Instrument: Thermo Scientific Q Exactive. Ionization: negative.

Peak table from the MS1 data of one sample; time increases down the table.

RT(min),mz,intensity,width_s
13.51,679.055,2.7e5,8
13.51,336.025,2.5e5,8
13.51,667.611,2.2e5,8
13.51,385.550,1.9e5,7
13.51,575.032,1.9e5,8
13.51,345.017,1.9e5,8
13.54,541.022,4.5e5,14
13.54,586.527,2.9e5,7
13.57,481.001,8.5e5,14
13.57,259.023,7.8e5,15
13.57,425.081,5.7e5,15
13.57,362.051,2.5e5,12
13.59,132.030,1.6e6,23
13.59,265.043,4.6e5,12
13.59,132.982,3.2e5,124
13.59,262.033,2.0e5,10
13.63,134.895,1.0e6,17
13.63,136.892,3.2e5,42
13.63,127.897,2.5e5,87
13.63,527.971,2.0e5,20
13.65,97.000,7.6e5,8
13.65,111.009,7.1e5,23
13.65,125.900,6.7e5,74
13.65,252.491,2.4e5,22
13.68,482.962,4.3e5,17
13.68,96.932,3.8e5,7
13.68,184.986,2.8e5,22
13.68,209.030,2.1e5,26
13.71,87.009,7.6e5,38
13.71,277.033,7.6e5,10
13.71,197.895,6.2e5,31
13.71,254.959,3.9e5,26
13.71,194.901,3.1e5,28
13.71,178.884,3.0e5,28
13.73,96.932,6.2e5,8
13.73,126.905,5.1e5,14
13.73,78.937,3.6e5,19
13.73,603.966,3.3e5,14
13.73,88.988,2.2e5,72
13.76,194.937,1.1e6,21
